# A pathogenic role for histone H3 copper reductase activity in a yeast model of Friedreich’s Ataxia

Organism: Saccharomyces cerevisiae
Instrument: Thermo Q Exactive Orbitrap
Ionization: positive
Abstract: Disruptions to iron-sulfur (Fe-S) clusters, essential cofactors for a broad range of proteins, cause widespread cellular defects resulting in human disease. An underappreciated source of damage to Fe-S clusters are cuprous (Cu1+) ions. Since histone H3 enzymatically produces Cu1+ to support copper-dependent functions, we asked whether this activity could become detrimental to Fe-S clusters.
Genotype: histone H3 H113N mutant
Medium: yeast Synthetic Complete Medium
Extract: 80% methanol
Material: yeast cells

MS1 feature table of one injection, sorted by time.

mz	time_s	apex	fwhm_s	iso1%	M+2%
342.2175	1373	3.9e4	13	-	-
131.0534	1373	3.8e4	254	-	-
161.0961	1373	3.8e4	13	-	-
199.1693	1373	3.7e4	19	-	-
212.0785	1373	3.6e4	22	-	-
258.2063	1373	3.4e4	13	-	-
842.0349	1373	3.2e4	13	-	-
592.3859	1373	2.9e4	13	-	-
918.1274	1373	2.7e4	16	-	-
428.2753	1373	2.5e4	16	-	-
212.0335	1373	2.3e4	29	-	-
252.0490	1373	2.2e4	45	-	-
234.0772	1376	1.4e6	26	7	7
381.2974	1376	1.2e6	13	21	-
171.1129	1376	9.7e5	394	-	-
353.2661	1376	7.5e5	13	20	-
313.1433	1376	7.1e5	16	20	-
376.3420	1376	6.8e5	13	23	-
228.1959	1376	3.8e5	16	11	-
279.1591	1376	3.0e5	13	16	-
278.2114	1376	2.9e5	13	-	-
415.2114	1376	2.6e5	19	25	-
359.3154	1376	2.3e5	13	21	-
405.1995	1376	2.0e5	16	20	-
149.0234	1376	2.0e5	16	-	-
295.2380	1376	1.6e5	13	-	-
258.2428	1376	1.3e5	13	-	-
212.0634	1376	1.2e5	26	-	-
117.0702	1376	1.1e5	16	-	-
397.2714	1376	1.1e5	16	-	-
226.1801	1376	1.1e5	16	-	-
272.2584	1376	1.0e5	16	-	-
212.0136	1376	9.9e4	26	-	-
244.1906	1376	8.6e4	19	-	-
330.1698	1376	7.6e4	16	-	-
205.0861	1376	7.5e4	13	-	-
300.2896	1376	7.4e4	22	-	-
173.1286	1376	7.2e4	94	-	-
230.1176	1376	7.1e4	16	-	-
739.6058	1376	6.8e4	13	-	-
261.1597	1376	6.6e4	16	-	-
222.1490	1376	6.4e4	13	-	-
244.2271	1376	5.8e4	13	-	-
190.0499	1376	5.6e4	19	-	-
286.2740	1376	5.6e4	13	-	-
331.2014	1376	4.7e4	13	-	-
315.2529	1376	4.6e4	13	-	-
198.1856	1376	4.6e4	13	-	-
200.1646	1376	4.2e4	16	-	-
177.0548	1376	3.9e4	13	-	-
214.1803	1376	3.9e4	16	-	-
341.3046	1376	3.9e4	13	-	-
216.1960	1376	3.6e4	22	-	-
314.3053	1376	3.5e4	13	-	-
243.1494	1376	3.4e4	19	-	-
246.1964	1376	3.0e4	13	-	-
212.1118	1376	2.9e4	78	-	-
209.1538	1376	2.6e4	13	-	-
211.1695	1376	2.5e4	19	-	-
156.1384	1376	2.5e4	29	-	-
227.2119	1376	2.1e4	29	-	-
335.1575	1376	2.0e4	19	-	-
146.1176	1376	1.9e4	38	-	-
160.1333	1376	1.8e4	49	-	-
169.1224	1376	1.7e4	26	-	-
168.9462	1376	1.7e4	19	-	-
119.0858	1376	1.5e4	13	-	-
249.1962	1380	5.4e5	16	14	-
237.1962	1380	3.5e5	13	12	-
250.1802	1380	2.1e5	16	-	-
238.1801	1380	1.9e5	13	-	-
680.4800	1380	1.5e5	22	46	-
220.1696	1380	1.0e5	13	-	-
224.2010	1380	8.8e4	13	-	-
213.0944	1380	7.3e4	52	-	-
133.0609	1380	6.9e4	219	-	-
165.1024	1380	6.8e4	19	-	-
151.0867	1380	6.7e4	22	-	-
372.3471	1380	6.6e4	16	-	-
210.1857	1380	6.0e4	13	-	-
228.2323	1380	5.6e4	16	-	-
256.2635	1380	5.1e4	16	-	-
200.2012	1380	4.8e4	13	-	-
172.1697	1380	4.6e4	16	-	-
225.1961	1380	4.1e4	16	-	-
344.3158	1380	4.0e4	16	-	-
212.1803	1380	3.4e4	19	-	-
663.4529	1380	3.1e4	23	-	-
186.1855	1380	2.8e4	13	-	-
167.1180	1380	2.0e4	129	-	-
199.1445	1380	2.0e4	32	-	-
351.9373	1380	1.8e4	26	-	-
346.9819	1380	1.7e4	64	-	-
89.0715	1380	1.5e4	454	-	-
181.1336	1383	9.4e4	16	-	-
169.1336	1383	8.5e4	23	-	-
220.1331	1383	7.2e4	26	-	-
328.3208	1383	5.9e4	26	-	-
236.2009	1383	4.3e4	10	-	-
180.1019	1383	3.5e4	19	-	-
586.5407	1383	2.2e4	29	-	-
154.1227	1383	2.2e4	16	-	-
545.9988	1383	2.0e4	23	-	-
122.0967	1383	2.0e4	23	-	-
179.1179	1383	1.9e4	32	-	-
780.6341	1383	1.5e4	36	-	-
138.0914	1383	1.5e4	230	-	-
202.1803	1386	7.2e5	29	11	-
331.9886	1386	1.0e5	52	66	-
195.1857	1386	3.4e4	13	-	-
250.9878	1386	2.8e4	16	-	-
162.0914	1386	2.2e4	16	-	-
125.1076	1386	2.1e4	32	-	-
145.9856	1386	1.7e4	33	-	-
302.3054	1386	1.6e4	13	-	-
369.3841	1386	1.3e4	13	-	-
250.0509	1389	3.1e5	45	7	-
274.2739	1389	7.6e4	16	-	-
209.0690	1389	7.2e4	29	-	-
158.0965	1389	5.0e4	23	-	-
246.2428	1389	4.2e4	16	-	-
313.3211	1389	2.3e4	19	-	-
226.1594	1389	2.1e4	13	-	-
139.1230	1389	1.9e4	19	-	-
219.1494	1389	1.5e4	53	-	-
175.1191	1392	7.3e5	26	6	-
148.0605	1392	4.2e5	49	5	-
614.5718	1392	8.0e4	42	38	-
134.0449	1392	4.8e4	109	-	-
176.1031	1392	2.8e4	23	-	-
184.1696	1392	2.6e4	29	-	-
619.5271	1392	2.6e4	33	-	-
144.0809	1392	2.2e4	16	-	-
277.0948	1392	1.8e4	26	-	-
122.0716	1392	1.3e4	39	-	-
212.1211	1392	1.2e4	36	-	-
188.9578	1392	1.1e4	110	-	-
156.0657	1392	9.8e3	159	-	-
147.0765	1396	4.3e5	52	5	-
358.2004	1396	3.3e4	49	-	-
283.1223	1396	3.2e4	33	-	-
122.0603	1396	2.6e4	29	-	-
386.2068	1396	1.9e4	23	-	-
635.5010	1396	1.4e4	23	-	-
346.0468	1396	1.2e4	17	-	-
163.0795	1396	1.1e4	139	-	-
252.0730	1396	1.1e4	60	-	-
269.1074	1396	9.3e3	110	-	-
181.0761	1399	1.1e4	13	-	-
663.5317	1399	1.0e4	17	-	-
249.7450	1402	1.3e4	26	-	-
190.9574	1402	1.2e4	77	-	-
642.6030	1406	7.4e4	53	42	11
212.0679	1406	1.7e4	33	-	-
298.3469	1406	1.5e4	46	-	-
700.6063	1406	1.2e4	43	-	-
91.0589	1406	1.0e4	67	-	-
647.5584	1409	1.6e4	63	-	-
212.0157	1412	3.6e4	40	-	-
249.4941	1412	2.6e4	80	-	-
270.3154	1412	2.0e4	40	-	-
242.2841	1415	5.4e4	43	-	-
214.2529	1422	4.0e4	46	-	-
133.0319	1422	1.2e4	207	-	-
167.0898	1422	9.5e3	113	-	-
279.1015	1429	1.1e4	43	-	-
331.0020	1432	1.0e4	54	-	-
212.0580	1439	4.0e4	17	-	-
314.3415	1439	2.1e4	57	-	-
286.3104	1449	3.2e4	54	-	-
248.1502	1452	1.0e4	171	-	-
201.1597	1456	9.5e3	110	-	-
212.1218	1459	1.4e4	24	-	-
120.0561	1459	1.3e4	249	-	-
212.1487	1459	9.3e3	44	-	-
212.1391	1462	2.3e4	33	-	-
212.1778	1466	6.3e4	17	-	-
258.2791	1466	2.6e4	60	-	-
128.1072	1466	1.0e4	97	-	-
252.0729	1466	9.3e3	20	-	-
212.1048	1469	5.6e4	118	-	-
286.2741	1472	1.2e4	99	-	-
506.2053	1482	1.0e4	118	-	-
171.1206	1482	9.5e3	97	-	-
394.0460	1492	1.1e4	223	-	-
260.1283	1496	9.4e3	119	-	-
212.0912	1499	1.6e5	36	25	-
230.2478	1499	8.6e4	40	16	-
171.1727	1502	1.1e4	66	-	-
270.1811	1502	9.8e3	123	-	-
229.1267	1502	9.6e3	59	-	-
416.0278	1502	9.3e3	99	-	-
212.0587	1506	5.5e4	26	-	-
212.0695	1506	1.4e4	26	-	-
341.2183	1506	1.3e4	133	-	-
171.1051	1506	9.9e3	36	-	-
256.2635	1509	9.4e3	46	-	-
212.0150	1512	5.2e4	20	-	-
212.1149	1512	2.1e4	30	-	-
270.3153	1512	1.0e4	66	-	-
716.4360	1512	1.0e4	103	-	-
171.1005	1512	1.0e4	259	-	-
194.1292	1512	9.7e3	89	-	-
159.1493	1519	9.8e3	85	-	-
229.1995	1519	9.3e3	30	-	-
186.1854	1522	1.1e4	49	-	-
331.0021	1525	1.5e4	52	-	-
327.0080	1528	3.9e4	59	-	-
212.1379	1528	3.8e4	36	-	-
202.2165	1528	2.0e4	42	-	-
145.0513	1528	9.5e3	75	-	-
228.2685	1532	1.5e4	119	-	-
281.1067	1532	9.7e3	23	-	-
212.1266	1535	7.3e4	19	-	-
169.1224	1535	9.4e3	159	-	-
212.0141	1538	6.0e4	32	-	-
171.0537	1538	1.2e4	216	-	-
279.1015	1538	1.0e4	114	-	-
212.1299	1541	8.7e4	85	-	-
200.2373	1541	1.3e4	94	-	-
154.0976	1545	9.4e3	52	-	-
212.0543	1554	4.8e4	61	-	-
212.1488	1554	1.1e4	52	-	-
218.1023	1554	9.3e3	171	-	-
212.1049	1558	7.5e4	172	-	-
212.1746	1558	3.2e4	26	-	-
128.1072	1558	1.0e4	23	-	-
87.0559	1558	9.4e3	112	-	-
212.0734	1564	2.5e4	58	-	-
213.1960	1564	1.4e4	32	-	-
123.0919	1567	1.1e4	133	-	-
281.1067	1570	1.0e4	97	-	-
158.1905	1574	4.1e4	39	-	-
179.1180	1574	9.6e3	48	-	-
207.1245	1577	1.1e4	104	-	-
186.2218	1580	1.5e5	127	14	-
212.1223	1580	1.8e4	32	-	-
212.0635	1587	8.4e4	19	-	-
285.1808	1587	1.2e4	262	-	-
154.0612	1587	1.2e4	94	-	-
760.4621	1587	1.0e4	65	-	-
316.2846	1587	1.0e4	87	-	-
482.4050	1587	1.0e4	164	-	-
156.0657	1587	1.0e4	97	-	-
140.1071	1587	9.4e3	45	-	-
212.1766	1590	5.7e4	71	-	-
212.1378	1590	5.4e4	61	-	-
212.1320	1590	4.9e4	19	-	-
180.1132	1590	1.1e4	130	-	-
416.0280	1590	9.6e3	74	-	-
171.1724	1593	1.0e4	61	-	-
70.0659	1593	1.0e4	58	-	-
350.3265	1593	9.5e3	48	-	-
280.1633	1596	1.0e4	58	-	-
122.0716	1596	9.7e3	42	-	-
212.1160	1599	2.6e4	65	-	-
198.1856	1599	1.3e4	87	-	-
279.1015	1599	1.1e4	16	-	-
160.1333	1599	9.2e3	77	-	-
212.0600	1603	1.1e5	71	-	-
331.0023	1603	1.2e4	52	-	-
286.2740	1603	1.1e4	52	-	-
238.1551	1606	9.3e3	84	-	-
186.1855	1609	1.1e4	39	-	-
227.2119	1609	9.7e3	16	-	-
205.0974	1609	9.3e3	64	-	-
212.0506	1612	4.3e4	61	-	-
195.0653	1612	1.2e4	87	-	-
277.0949	1612	1.0e4	146	-	-
506.2055	1612	9.5e3	32	-	-
209.1538	1616	9.4e3	32	-	-
212.1179	1619	2.2e4	62	-	-
196.1082	1619	1.0e4	23	-	-
240.1230	1619	9.6e3	55	-	-
212.1285	1629	1.0e5	94	-	-
171.1380	1629	2.4e4	42	-	-
299.1603	1629	1.1e4	168	-	-
238.1551	1629	1.0e4	45	-	-
344.2277	1635	1.1e4	129	-	-
194.1292	1635	1.1e4	87	-	-
216.0801	1635	9.3e3	26	-	-
370.1859	1638	9.4e3	16	-	-
212.0156	1648	4.1e4	36	-	-
123.0919	1648	9.3e3	26	-	-
282.2216	1654	1.1e4	136	-	-
297.0840	1654	9.4e3	36	-	-
122.0967	1658	1.0e4	42	-	-
